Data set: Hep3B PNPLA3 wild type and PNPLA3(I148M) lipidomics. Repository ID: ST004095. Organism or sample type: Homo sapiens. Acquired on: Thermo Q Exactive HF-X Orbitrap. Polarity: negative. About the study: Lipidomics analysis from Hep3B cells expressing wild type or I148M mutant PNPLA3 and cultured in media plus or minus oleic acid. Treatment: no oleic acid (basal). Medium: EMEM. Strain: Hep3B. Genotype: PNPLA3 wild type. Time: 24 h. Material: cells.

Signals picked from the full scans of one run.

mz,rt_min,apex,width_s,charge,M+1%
908.6211,10.24,7.2e4,6,-,-
730.7003,10.24,6.3e4,9,-,-
1543.0609,10.25,1.5e5,13,-,-
736.5861,10.25,1.0e5,16,-,-
980.5192,10.25,6.0e4,8,-,-
232.9313,10.25,5.3e4,17,-,-
849.5528,10.27,1.1e5,12,-,-
1568.0694,10.27,1.1e5,9,1,56
241.9960,10.27,8.5e4,29,-,-
831.6465,10.27,7.5e4,12,-,-
770.4993,10.27,4.9e4,4,-,-
771.5189,10.28,3.4e5,12,-,-
876.4960,10.28,8.8e4,6,-,-
816.5090,10.28,8.3e4,20,-,-
484.9997,10.28,8.2e4,41,-,-
207.0883,10.28,7.0e4,35,-,-
221.1544,10.30,8.5e4,30,-,-
684.5028,10.30,7.9e4,6,-,-
762.1217,10.30,7.8e4,7,-,-
744.5959,10.30,6.7e4,13,-,-
898.4825,10.31,2.0e5,10,1,49
1526.0223,10.31,1.3e5,4,1,95
816.6550,10.31,1.3e5,13,-,-
727.6003,10.31,1.2e5,16,-,-
708.5186,10.31,1.2e5,20,-,-
762.9007,10.31,9.8e4,7,-,-
694.4815,10.31,9.5e4,6,-,-
927.5222,10.33,2.2e5,5,1,51
892.4663,10.33,1.9e5,7,1,45
214.4674,10.33,1.1e5,6,-,-
966.4698,10.33,9.2e4,8,-,-
715.6129,10.33,8.2e4,24,-,-
1544.0636,10.33,8.2e4,16,-,-
798.5626,10.33,8.0e4,3,-,-
728.5235,10.33,7.2e4,20,-,-
764.6020,10.33,6.8e4,14,-,-
295.2276,10.33,4.2e4,19,-,-
244.9852,10.34,1.3e5,137,-,-
329.0324,10.34,7.6e4,22,-,-
227.0923,10.34,5.8e4,11,-,-
935.5649,10.36,1.9e5,8,-,-
571.4691,10.36,1.4e5,6,-,-
544.4499,10.36,1.0e5,9,1,54
312.1720,10.36,5.5e4,16,-,-
729.5370,10.36,4.8e4,9,-,-
711.6533,10.37,2.8e5,15,-,-
815.6517,10.37,2.3e5,13,-,-
951.5229,10.37,1.8e5,6,1,59
728.6029,10.37,7.6e4,16,-,-
953.5364,10.39,2.3e5,10,-,-
846.5296,10.39,2.3e5,10,-,-
795.6350,10.39,1.8e5,98,-,-
795.5879,10.39,1.8e5,18,-,-
508.4733,10.39,1.7e5,4,1,43
735.5820,10.39,1.6e5,18,-,-
699.6173,10.39,1.4e5,12,1,52
782.5345,10.39,6.7e4,8,-,-
926.5914,10.40,1.1e5,18,1,66
860.6093,10.40,1.1e5,4,-,-
778.5241,10.40,8.7e4,6,-,-
823.6241,10.40,8.0e4,12,-,-
474.2856,10.40,4.9e4,6,-,-
841.5222,10.42,3.3e5,13,1,56
714.5523,10.42,2.2e5,9,1,42
1094.6839,10.42,1.2e5,9,-,-
780.6434,10.42,8.5e4,8,-,-
407.1688,10.42,8.3e4,20,-,-
1021.5236,10.42,6.0e4,6,-,-
210.8837,10.42,5.0e4,9,-,-
936.5683,10.43,6.6e4,8,-,-
220.8771,10.43,6.6e4,9,-,-
248.9525,10.43,6.4e4,7,-,-
954.5418,10.45,1.2e5,9,-,-
909.5072,10.45,8.6e4,16,-,-
271.0159,10.46,8.8e4,14,-,-
300.0964,10.46,8.8e4,42,-,-
796.5916,10.46,8.5e4,15,-,-
903.4927,10.46,6.4e4,9,-,-
856.5324,10.48,1.3e5,20,-,-
243.1598,10.48,4.6e4,7,-,-
720.4915,10.49,5.6e4,8,-,-
462.3227,10.49,4.6e4,7,-,-
775.6175,10.49,4.4e4,3,-,-
694.4297,10.49,4.0e4,5,-,-
794.5558,10.51,1.4e5,16,-,-
939.5225,10.52,1.4e5,7,-,-
818.4958,10.52,1.1e5,4,-,-
1477.0963,10.54,2.0e5,7,1,91
1574.0993,10.55,2.0e5,4,1,72
1503.1101,10.55,1.3e5,7,1,112
1454.0746,10.55,1.2e5,4,-,-
222.8778,10.55,6.6e4,20,-,-
727.6457,10.57,1.8e5,29,-,-
688.4955,10.57,1.1e5,10,-,-
344.9791,10.57,8.1e4,22,-,-
1518.1196,10.58,3.5e5,7,1,69
747.9302,10.58,3.2e5,10,-,-
732.6256,10.58,1.6e5,16,-,-
1492.1156,10.58,9.9e4,7,-,-
1465.0781,10.58,9.4e4,8,-,-
737.5377,10.59,2.0e5,10,1,51
945.5103,10.59,1.3e5,9,-,-
833.6020,10.59,1.2e5,7,-,-
748.6477,10.61,3.2e5,9,-,-
687.5103,10.61,1.8e5,7,-,-
747.7127,10.61,1.8e5,8,-,-
754.5764,10.61,1.5e5,5,-,-
764.5564,10.61,1.1e5,7,-,-
772.5152,10.63,2.7e5,14,-,-
535.4922,10.63,1.7e5,5,-,-
831.5280,10.63,1.5e5,10,-,-
1520.1249,10.63,1.4e5,7,-,-
294.1791,10.63,7.6e4,12,-,-
534.4887,10.64,2.8e5,8,-,-
1622.1190,10.64,1.0e5,5,-,-
864.5761,10.65,1.3e5,16,-,-
980.5196,10.65,1.0e5,7,-,-
221.1541,10.65,7.1e4,5,-,-
820.5706,10.67,1.4e5,8,-,-
840.5308,10.67,9.2e4,7,-,-
344.9789,10.67,8.3e4,5,-,-
986.5354,10.68,1.3e5,4,-,-
857.8396,10.68,1.1e5,4,-,-
843.3734,10.68,1.0e5,5,-,-
482.3356,10.68,7.3e4,5,-,-
1656.1214,10.70,2.8e5,6,1,122
779.6408,10.70,1.6e5,4,-,-
800.6136,10.70,1.5e5,4,-,-
795.5896,10.70,9.4e4,5,-,-
1682.1345,10.71,1.9e5,3,1,59
711.6524,10.71,1.3e5,10,-,-
792.5475,10.71,1.3e5,10,-,-
212.6399,10.71,9.8e4,8,-,-
474.2858,10.71,9.4e4,8,-,-
1453.0951,10.73,3.1e5,10,1,99
686.4772,10.73,2.6e5,9,1,33
743.5938,10.73,1.5e5,20,-,-
727.6012,10.73,1.4e5,16,-,-
313.2384,10.73,1.0e5,12,-,-
806.5351,10.74,3.4e5,5,1,57
722.6164,10.74,3.0e5,9,1,54
559.2276,10.74,1.8e5,4,-,-
479.3514,10.74,1.8e5,6,-,-
902.5904,10.74,1.7e5,9,-,-
771.5186,10.74,1.7e5,4,-,-
511.4730,10.74,9.9e4,5,-,-
909.5514,10.74,8.9e4,7,-,-
311.2225,10.74,7.9e4,3,-,-
761.5337,10.76,3.4e5,5,-,-
475.3598,10.76,3.2e5,4,-,-
560.2286,10.76,3.1e5,5,-,-
1582.1040,10.76,2.8e5,10,1,96
659.4660,10.76,2.6e5,6,-,-
473.3444,10.76,2.2e5,4,-,-
1488.1657,10.76,2.1e5,6,-,-
531.3496,10.76,2.0e5,4,-,-
439.4155,10.76,2.0e5,8,-,-
565.2300,10.76,1.7e5,4,-,-
750.1427,10.76,1.5e5,9,-,-
455.4106,10.76,1.5e5,10,-,-
944.5630,10.76,1.4e5,12,-,-
767.5210,10.76,1.4e5,10,-,-
411.3843,10.76,1.2e5,10,-,-
453.4313,10.76,1.2e5,12,-,-
1559.0988,10.76,1.2e5,5,-,-
264.9343,10.76,9.5e4,8,-,-
561.2277,10.77,3.4e5,5,-,-
557.2286,10.77,2.7e5,6,-,-
781.6316,10.77,2.7e5,13,-,-
562.2291,10.77,2.6e5,4,-,-
660.4689,10.77,1.9e5,4,-,-
483.4416,10.77,1.8e5,8,-,-
425.4001,10.77,1.5e5,12,-,-
798.5307,10.77,1.5e5,8,-,-
785.6479,10.77,1.5e5,9,-,-
397.3685,10.77,1.3e5,4,-,-
831.6479,10.77,1.2e5,10,-,-
886.5062,10.77,1.2e5,9,-,-
481.4626,10.77,1.1e5,8,-,-
329.2332,10.77,1.0e5,7,-,-
768.6831,10.79,3.1e5,9,-,-
756.4081,10.79,3.1e5,8,-,-
473.2827,10.79,2.6e5,12,-,-
1462.0702,10.79,2.5e5,4,1,100
325.1843,10.79,2.2e5,12,-,-
735.5815,10.79,1.9e5,7,-,-
756.5594,10.79,1.7e5,8,-,-
757.3985,10.79,1.4e5,4,-,-
297.1531,10.79,1.2e5,9,-,-
327.2328,10.79,1.1e5,7,-,-
762.8870,10.80,3.3e5,9,1,54
750.6091,10.80,3.2e5,13,-,-
1447.1227,10.80,3.0e5,4,1,72
822.5301,10.80,2.7e5,11,-,-
750.5930,10.80,2.6e5,10,-,-
898.4830,10.80,2.0e5,5,-,-
763.4481,10.80,2.0e5,4,-,-
864.5566,10.80,1.8e5,4,1,56
750.8980,10.80,1.8e5,11,-,-
467.4469,10.80,1.3e5,8,-,-
1594.0844,10.82,3.1e5,3,1,73
1568.0683,10.82,2.9e5,6,1,103
762.1079,10.82,2.7e5,5,-,-
1465.0727,10.82,1.8e5,9,-,-
880.4875,10.82,1.8e5,13,-,-
876.4990,10.83,2.3e5,5,-,-
892.4665,10.86,1.9e5,8,-,-
912.5194,10.89,2.2e5,5,-,-
751.5739,10.90,2.0e5,6,-,-
913.5713,10.90,2.0e5,10,-,-
906.5031,10.92,3.0e5,18,1,71
783.9092,10.92,2.6e5,7,-,-
747.5075,10.92,1.4e5,9,-,-
847.5368,10.93,3.6e5,6,-,-
1578.0604,10.93,3.5e5,6,1,116
782.1070,10.93,2.3e5,4,-,-
302.8314,10.96,1.6e5,17,-,-
811.5337,10.98,1.9e5,9,-,-
778.6342,10.98,1.8e5,8,-,-
1641.0943,10.99,3.5e5,5,1,82
777.1681,10.99,1.8e5,8,-,-
720.4983,11.01,3.4e5,5,1,64
722.5360,11.01,1.9e5,13,-,-
840.5747,11.03,3.2e5,11,1,62
928.6063,11.03,2.6e5,10,-,-
806.5736,11.03,2.4e5,11,-,-
1532.0894,11.03,1.5e5,6,-,-
200.6405,11.03,1.3e5,8,-,-
206.6402,11.05,2.7e5,10,-,-
761.5803,11.05,2.7e5,6,-,-
956.5190,11.05,2.7e5,9,-,-
816.5301,11.06,1.6e5,7,-,-
826.1367,11.08,2.9e5,9,3,235
768.5464,11.08,2.6e5,7,-,-
746.5147,11.08,2.1e5,4,-,-
761.5322,11.08,2.0e5,10,-,-
785.5188,11.08,1.7e5,11,-,-
206.8961,11.08,1.4e5,7,-,-
1626.0924,11.09,2.6e5,7,-,-
1611.1369,11.11,3.2e5,10,1,61
1587.1276,11.11,2.5e5,12,-,-
1644.1156,11.12,2.6e5,6,-,-
1594.0962,11.12,2.2e5,17,-,-
1634.1347,11.14,3.7e5,11,1,109
776.9415,11.14,2.7e5,6,-,-
248.9728,11.14,1.6e5,13,-,-
864.5647,11.15,3.7e5,14,-,-
756.4787,11.15,3.2e5,5,1,53
776.1334,11.15,1.9e5,4,-,-
685.4821,11.15,1.3e5,7,-,-
1446.0537,11.16,3.1e5,10,1,95
734.4980,11.18,3.2e5,8,1,53
1593.0919,11.18,3.1e5,17,-,-
825.5478,11.18,1.3e5,4,-,-
208.6326,11.18,1.1e5,4,-,-
248.9602,11.19,2.8e5,14,-,-
1642.1089,11.19,2.4e5,5,-,-
1551.0422,11.19,2.3e5,4,-,-
715.4746,11.19,1.9e5,6,-,-
753.5334,11.19,1.6e5,9,-,-
793.6288,11.21,2.7e5,9,-,-
701.5852,11.22,1.6e5,5,-,-
740.4762,11.24,2.2e5,7,-,-
783.4986,11.24,1.7e5,9,-,-
732.6949,11.25,3.6e5,6,-,-
868.4662,11.25,3.4e5,8,-,-
1601.0623,11.25,3.0e5,15,-,-
747.6155,11.27,2.5e5,15,-,-
745.4097,11.27,2.2e5,4,-,-
1572.1010,11.27,1.9e5,4,1,125
1592.0902,11.28,2.8e5,10,-,-
758.3987,11.28,2.7e5,10,-,-
811.5333,11.28,2.2e5,11,-,-
880.5980,11.28,2.1e5,14,-,-
803.6092,11.28,2.0e5,6,-,-
303.2329,11.28,1.6e5,5,-,-
1525.0944,11.30,2.9e5,9,-,-
826.6066,11.31,2.5e5,6,-,-
821.5332,11.31,2.3e5,4,-,-
481.3324,11.31,1.9e5,32,-,-
200.6403,11.31,1.4e5,16,-,-
894.2985,11.32,2.8e5,5,-,-
770.7252,11.32,2.5e5,9,-,-
1648.0700,11.32,2.4e5,8,-,-
339.2000,11.32,1.3e5,11,-,-
221.6382,11.34,2.6e5,6,-,-
221.6442,11.34,2.5e5,5,-,-
325.1842,11.34,2.3e5,22,-,-
302.8325,11.34,2.2e5,10,-,-
200.6450,11.34,1.4e5,14,-,-
232.9312,11.35,3.3e5,7,-,-
1015.5069,11.35,2.6e5,6,-,-
1526.0360,11.35,2.3e5,9,-,-
762.5999,11.38,3.1e5,9,-,-
894.4823,11.38,3.0e5,10,-,-
764.1189,11.38,2.3e5,5,-,-
802.9759,11.38,1.9e5,16,-,-
299.9190,11.38,1.8e5,5,-,-
799.5329,11.38,1.4e5,7,-,-
1480.0399,11.40,1.4e5,5,-,-
878.5123,11.40,1.3e5,4,-,-
1587.1412,11.41,3.3e5,11,-,-
815.5067,11.41,1.6e5,7,-,-
1300.7792,11.43,1.5e5,4,-,-
481.4626,11.44,1.3e5,18,-,-
938.5353,11.44,1.1e5,17,-,-
795.9748,11.46,1.5e5,12,-,-
1612.1474,11.46,1.0e5,6,-,-
1567.0788,11.46,9.8e4,10,-,-
1536.1104,11.46,8.9e4,5,-,-
1472.0688,11.47,2.9e5,9,1,112
1574.1119,11.47,1.1e5,4,-,-
920.5629,11.47,8.6e4,10,-,-
207.1444,11.47,7.0e4,7,-,-
214.4579,11.49,2.0e5,43,-,-
802.1533,11.49,1.3e5,10,-,-
1446.0502,11.49,1.2e5,6,-,-
720.1107,11.49,1.2e5,5,-,-
850.4840,11.49,1.2e5,8,-,-
708.9729,11.49,9.3e4,6,-,-
933.5214,11.49,9.3e4,7,-,-
844.4667,11.50,1.6e5,10,1,43
1456.0361,11.50,1.3e5,7,-,-
1519.0740,11.50,1.2e5,6,-,-
397.3687,11.50,8.7e4,12,-,-
1566.0722,11.51,9.2e4,12,-,-
1613.1516,11.51,8.0e4,4,-,-
482.3356,11.51,7.1e4,14,-,-
820.5519,11.51,6.3e4,4,-,-
1498.0830,11.53,3.0e5,14,1,93
702.5878,11.53,7.8e4,12,-,-
1568.0881,11.54,2.4e5,10,1,105
821.6638,11.54,7.8e4,9,-,-
407.1690,11.54,6.9e4,10,-,-
1526.0349,11.54,6.8e4,6,-,-
1594.1023,11.56,1.9e5,11,1,86
734.6843,11.56,1.2e5,8,-,-
746.4345,11.56,1.1e5,6,-,-
803.8433,11.56,1.1e5,10,-,-
817.2982,11.56,1.1e5,7,-,-
1543.0759,11.56,9.2e4,8,-,-
1623.0643,11.56,8.5e4,6,-,-
495.4786,11.56,8.0e4,34,-,-
878.5171,11.57,2.6e5,10,1,48
890.5916,11.57,2.6e5,12,1,48
900.4983,11.57,1.5e5,13,1,51
742.6318,11.57,1.2e5,8,-,-
740.9017,11.57,1.1e5,9,-,-
860.5840,11.57,9.7e4,11,-,-
810.9611,11.57,9.7e4,9,-,-
895.4876,11.57,9.2e4,5,-,-
207.0885,11.57,6.2e4,7,-,-
1552.0562,11.59,2.8e5,7,1,79
1482.0516,11.59,1.6e5,4,1,88
1576.0491,11.59,8.5e4,5,1,91
743.5953,11.59,7.7e4,17,-,-
814.5011,11.59,7.5e4,6,-,-
202.6375,11.59,7.2e4,6,-,-
202.6325,11.59,7.0e4,7,-,-
249.9637,11.59,6.4e4,8,-,-
870.4819,11.60,1.7e5,12,1,43
735.5820,11.60,1.6e5,11,-,-
723.4978,11.60,1.3e5,10,1,47
876.4992,11.60,1.1e5,7,-,-
297.2436,11.60,6.3e4,9,-,-
294.1796,11.60,6.0e4,9,-,-
1578.0689,11.62,1.2e5,7,1,71
743.6339,11.62,9.5e4,9,-,-
226.9782,11.62,9.5e4,10,-,-
719.5860,11.62,8.9e4,8,-,-
1619.1034,11.62,8.8e4,7,-,-
770.5695,11.62,7.5e4,6,-,-
220.8772,11.62,7.5e4,14,-,-
673.4816,11.63,9.0e4,12,-,-
455.4109,11.63,8.4e4,17,-,-
313.2385,11.63,7.2e4,13,-,-
1545.0892,11.63,6.5e4,9,-,-
858.5251,11.65,2.7e5,6,1,47
483.4420,11.65,1.3e5,41,-,-
904.5327,11.65,1.3e5,12,-,-
280.9829,11.65,7.1e4,13,-,-
705.5267,11.66,1.3e5,11,-,-
1557.0850,11.66,7.3e4,9,-,-
932.5177,11.67,1.1e5,7,-,-
1563.1331,11.70,1.6e5,15,1,55
820.5117,11.70,8.2e4,6,-,-
295.2276,11.70,4.5e4,11,-,-
767.5526,11.72,2.0e5,10,-,-
933.5787,11.72,1.3e5,13,-,-
1517.1397,11.72,1.3e5,15,1,82
798.0208,11.72,1.2e5,8,-,-
1589.1462,11.72,1.1e5,9,1,69
787.5724,11.72,1.0e5,8,-,-
749.5356,11.73,3.4e5,7,-,-
1550.2115,11.73,2.9e5,8,1,77
791.0797,11.73,1.5e5,5,-,-
804.2112,11.73,1.5e5,10,-,-
797.1941,11.73,1.2e5,16,-,-
795.5898,11.73,1.2e5,29,-,-
964.5510,11.73,9.9e4,24,-,-
